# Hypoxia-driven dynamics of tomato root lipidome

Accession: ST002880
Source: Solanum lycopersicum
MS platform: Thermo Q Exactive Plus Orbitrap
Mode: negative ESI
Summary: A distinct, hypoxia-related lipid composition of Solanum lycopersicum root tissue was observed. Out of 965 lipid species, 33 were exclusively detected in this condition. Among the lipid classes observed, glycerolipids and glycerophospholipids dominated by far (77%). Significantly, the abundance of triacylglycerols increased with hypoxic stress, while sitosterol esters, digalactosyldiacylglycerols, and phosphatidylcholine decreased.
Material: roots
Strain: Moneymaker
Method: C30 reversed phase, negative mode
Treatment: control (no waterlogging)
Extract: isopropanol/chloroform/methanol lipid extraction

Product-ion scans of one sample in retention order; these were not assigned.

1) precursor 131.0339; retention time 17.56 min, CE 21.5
DOMINANT [>70%]:
113.9249
MAJOR [30-70%]:
99.9244
MINOR [10-30%]:
87.0436,70.9331,131.0340
TRACE [<10%]:
85.0644,98.9380

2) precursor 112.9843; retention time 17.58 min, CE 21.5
DOMINANT [>70%]:
68.9943
TRACE [<10%]:
112.9842

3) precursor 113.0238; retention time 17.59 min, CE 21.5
DOMINANT [>70%]:
68.9943

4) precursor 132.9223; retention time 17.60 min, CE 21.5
DOMINANT [>70%]:
115.9194
MINOR [10-30%]:
132.9223
TRACE [<10%]:
100.9322,116.9198

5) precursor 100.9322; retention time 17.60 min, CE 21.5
DOMINANT [>70%]:
100.9322
TRACE [<10%]:
83.9295

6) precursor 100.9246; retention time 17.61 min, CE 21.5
DOMINANT [>70%]:
100.9246
TRACE [<10%]:
83.9292

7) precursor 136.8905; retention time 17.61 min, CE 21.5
DOMINANT [>70%]:
136.8906
MINOR [10-30%]:
93.0331

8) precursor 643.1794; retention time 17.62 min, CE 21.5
DOMINANT [>70%]:
158.9746
MAJOR [30-70%]:
115.9194,100.9323
TRACE [<10%]:
453.0150,306.9516,403.9812,207.8766,487.9341

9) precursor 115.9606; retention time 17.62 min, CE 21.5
DOMINANT [>70%]:
99.9244
MINOR [10-30%]:
69.8622
TRACE [<10%]:
115.9586

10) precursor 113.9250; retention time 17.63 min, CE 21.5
DOMINANT [>70%]:
113.9249
MAJOR [30-70%]:
68.9943,69.9976
MINOR [10-30%]:
97.9299
TRACE [<10%]:
71.0654

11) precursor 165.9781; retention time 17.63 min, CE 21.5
DOMINANT [>70%]:
165.9781
TRACE [<10%]:
134.0057,125.9008

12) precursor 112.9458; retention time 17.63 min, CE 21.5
DOMINANT [>70%]:
68.9943

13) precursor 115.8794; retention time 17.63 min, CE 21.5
DOMINANT [>70%]:
99.9244
MINOR [10-30%]:
71.0135

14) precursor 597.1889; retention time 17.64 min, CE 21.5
DOMINANT [>70%]:
158.9744
MAJOR [30-70%]:
115.9195,70.0511
MINOR [10-30%]:
100.9321,112.9841
TRACE [<10%]:
113.8999,56.0383,131.0061,261.1365,178.1735,405.2613,147.0033,90.9021,141.8452,53.0819

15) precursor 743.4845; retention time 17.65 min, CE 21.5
DOMINANT [>70%]:
163.0326
TRACE [<10%]:
477.2220,743.4871,697.6186

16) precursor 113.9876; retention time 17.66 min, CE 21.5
DOMINANT [>70%]:
68.9943,69.9976
MAJOR [30-70%]:
97.9299
MINOR [10-30%]:
113.9875

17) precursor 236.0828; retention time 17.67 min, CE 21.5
DOMINANT [>70%]:
178.0400,176.0244
MAJOR [30-70%]:
174.0087
MINOR [10-30%]:
236.0831,91.9298,103.9187,203.9410
TRACE [<10%]:
217.8820,204.9396,190.9279,108.0644,168.9171,177.8157,107.9249

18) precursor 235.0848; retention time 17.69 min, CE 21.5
DOMINANT [>70%]:
145.0155
MAJOR [30-70%]:
202.9396,90.9320,146.9589
MINOR [10-30%]:
102.9322,199.8508,128.9845,232.8916,160.8910,103.9184,79.9734,134.8921,118.9885

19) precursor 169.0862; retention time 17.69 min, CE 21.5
DOMINANT [>70%]:
125.0959
MAJOR [30-70%]:
169.0861
MINOR [10-30%]:
125.0595,71.0488
TRACE [<10%]:
97.0643,97.1231

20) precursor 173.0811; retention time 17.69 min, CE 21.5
DOMINANT [>70%]:
173.0812
MAJOR [30-70%]:
111.0802
MINOR [10-30%]:
129.8780,116.9272,99.9242,115.9195
TRACE [<10%]:
59.0123,129.0910,131.0814,120.1523

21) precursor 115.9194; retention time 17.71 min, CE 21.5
DOMINANT [>70%]:
115.9194
MINOR [10-30%]:
99.9244
TRACE [<10%]:
70.0908,70.0951

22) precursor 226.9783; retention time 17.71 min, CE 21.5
DOMINANT [>70%]:
112.9843
TRACE [<10%]:
68.9943

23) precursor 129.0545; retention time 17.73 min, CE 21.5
DOMINANT [>70%]:
99.9243
MAJOR [30-70%]:
85.0282,129.0546
MINOR [10-30%]:
84.9371,101.0230,84.9834,104.9049,110.0524,114.0396

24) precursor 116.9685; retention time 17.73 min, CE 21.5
DOMINANT [>70%]:
99.9244
MINOR [10-30%]:
100.9246

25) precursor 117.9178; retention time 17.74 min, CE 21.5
DOMINANT [>70%]:
99.9244
MAJOR [30-70%]:
117.9178
MINOR [10-30%]:
100.9245
TRACE [<10%]:
101.9228

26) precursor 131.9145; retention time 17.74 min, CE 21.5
DOMINANT [>70%]:
115.9193
TRACE [<10%]:
99.9244,100.9321

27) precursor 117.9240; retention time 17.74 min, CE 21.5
DOMINANT [>70%]:
117.9273
MAJOR [30-70%]:
99.9244
TRACE [<10%]:
100.9245,101.9228

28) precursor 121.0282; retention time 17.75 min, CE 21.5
DOMINANT [>70%]:
121.0282
TRACE [<10%]:
94.0285,100.9243,66.9703

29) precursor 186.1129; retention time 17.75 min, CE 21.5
DOMINANT [>70%]:
186.1127
MAJOR [30-70%]:
125.0959
MINOR [10-30%]:
158.8919,142.8974
TRACE [<10%]:
141.9029,97.9139,112.9840,114.9408

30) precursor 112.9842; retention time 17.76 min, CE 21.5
DOMINANT [>70%]:
68.9943
MINOR [10-30%]:
112.9843

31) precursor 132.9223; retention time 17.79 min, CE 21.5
DOMINANT [>70%]:
115.9194
MINOR [10-30%]:
132.9223
TRACE [<10%]:
100.9322,116.9196

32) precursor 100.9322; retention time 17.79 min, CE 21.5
DOMINANT [>70%]:
100.9322
MINOR [10-30%]:
99.9244,100.9247
TRACE [<10%]:
100.9634,100.8982

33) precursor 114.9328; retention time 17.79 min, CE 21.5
DOMINANT [>70%]:
114.9328,99.9244
MINOR [10-30%]:
68.9943,97.9300

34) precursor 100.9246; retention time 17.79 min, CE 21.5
DOMINANT [>70%]:
100.9322
MINOR [10-30%]:
100.9247,99.9244
TRACE [<10%]:
100.9653,100.9027

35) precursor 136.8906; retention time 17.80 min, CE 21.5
DOMINANT [>70%]:
136.8906
MINOR [10-30%]:
93.0332

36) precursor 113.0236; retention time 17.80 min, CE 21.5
DOMINANT [>70%]:
68.9943

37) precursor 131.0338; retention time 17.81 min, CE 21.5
DOMINANT [>70%]:
113.9249
MINOR [10-30%]:
99.9244,87.0436
TRACE [<10%]:
70.8954,70.8996,98.9378,131.0339

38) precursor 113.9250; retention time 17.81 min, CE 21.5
DOMINANT [>70%]:
113.9249
MAJOR [30-70%]:
68.9942,69.9976
MINOR [10-30%]:
97.9299
TRACE [<10%]:
71.0655,59.0486

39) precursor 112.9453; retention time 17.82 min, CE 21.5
DOMINANT [>70%]:
68.9943

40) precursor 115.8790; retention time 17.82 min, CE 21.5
DOMINANT [>70%]:
99.9244
MAJOR [30-70%]:
68.8015

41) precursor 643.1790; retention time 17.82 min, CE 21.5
DOMINANT [>70%]:
158.9745
MAJOR [30-70%]:
115.9194
MINOR [10-30%]:
100.9321
TRACE [<10%]:
222.1557

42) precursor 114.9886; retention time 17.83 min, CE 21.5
DOMINANT [>70%]:
99.9244
MINOR [10-30%]:
68.9943,97.9298

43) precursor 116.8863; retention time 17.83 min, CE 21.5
DOMINANT [>70%]:
99.9244
MINOR [10-30%]:
100.9245

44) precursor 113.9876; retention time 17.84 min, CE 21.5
DOMINANT [>70%]:
68.9943,69.9976
MAJOR [30-70%]:
97.9298
MINOR [10-30%]:
113.9875

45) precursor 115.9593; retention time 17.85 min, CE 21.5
DOMINANT [>70%]:
99.9244

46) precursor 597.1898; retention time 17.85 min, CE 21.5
DOMINANT [>70%]:
158.9745
MAJOR [30-70%]:
115.9195
MINOR [10-30%]:
100.9320,112.9841
TRACE [<10%]:
530.3356,521.1360,284.7726

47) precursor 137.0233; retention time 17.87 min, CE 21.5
DOMINANT [>70%]:
137.0235,93.0332
MINOR [10-30%]:
108.0202
TRACE [<10%]:
75.0741,103.9785

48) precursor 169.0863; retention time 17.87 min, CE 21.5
DOMINANT [>70%]:
125.0960
MAJOR [30-70%]:
169.0862,70.0208
MINOR [10-30%]:
70.0167,71.0488
TRACE [<10%]:
97.0643,83.0487

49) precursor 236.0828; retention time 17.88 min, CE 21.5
DOMINANT [>70%]:
178.0399,176.0246
MAJOR [30-70%]:
70.0255
MINOR [10-30%]:
103.9187,91.9298,236.0823,174.0093,203.9404,70.0298
TRACE [<10%]:
87.9240

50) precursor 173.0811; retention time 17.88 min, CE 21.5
DOMINANT [>70%]:
173.0810
MAJOR [30-70%]:
111.0802
MINOR [10-30%]:
115.9193,129.8779,99.9243,116.9271,59.0122
TRACE [<10%]:
129.0908,93.0514

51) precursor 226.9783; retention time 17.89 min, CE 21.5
DOMINANT [>70%]:
112.9843
TRACE [<10%]:
68.9942

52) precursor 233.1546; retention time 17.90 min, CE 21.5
DOMINANT [>70%]:
233.1540
TRACE [<10%]:
201.9395,218.8605,83.0488,76.0991,59.0466

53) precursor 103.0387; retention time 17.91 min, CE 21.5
DOMINANT [>70%]:
57.0331
MAJOR [30-70%]:
100.9247
MINOR [10-30%]:
99.9242,103.0386,59.0486

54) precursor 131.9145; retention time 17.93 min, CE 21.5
DOMINANT [>70%]:
115.9194
TRACE [<10%]:
99.9244,100.9323

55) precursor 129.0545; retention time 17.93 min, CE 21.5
DOMINANT [>70%]:
99.9244
MAJOR [30-70%]:
85.0280
MINOR [10-30%]:
101.0233,84.9373,129.0545,71.0861,50.0793

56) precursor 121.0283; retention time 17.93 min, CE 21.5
DOMINANT [>70%]:
121.0282
TRACE [<10%]:
94.0284,94.8959

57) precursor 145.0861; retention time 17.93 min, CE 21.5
DOMINANT [>70%]:
115.9194,100.9322
TRACE [<10%]:
116.9194,101.9323,99.9241,116.9274

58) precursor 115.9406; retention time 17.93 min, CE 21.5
DOMINANT [>70%]:
99.9244
TRACE [<10%]:
70.8832

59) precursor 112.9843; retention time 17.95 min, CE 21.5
DOMINANT [>70%]:
68.9943
TRACE [<10%]:
112.9843

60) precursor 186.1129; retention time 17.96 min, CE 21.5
DOMINANT [>70%]:
186.1128
MAJOR [30-70%]:
125.0960
MINOR [10-30%]:
158.8922,142.8975
TRACE [<10%]:
139.8879,181.9078

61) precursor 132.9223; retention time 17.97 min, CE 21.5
DOMINANT [>70%]:
115.9194
MINOR [10-30%]:
132.9222
TRACE [<10%]:
100.9321

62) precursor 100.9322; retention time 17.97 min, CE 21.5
DOMINANT [>70%]:
100.9322
MINOR [10-30%]:
99.9244,100.9246
TRACE [<10%]:
100.8985,100.9626

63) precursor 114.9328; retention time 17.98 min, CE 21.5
DOMINANT [>70%]:
114.9328
MAJOR [30-70%]:
99.9244
MINOR [10-30%]:
68.9943,97.9298
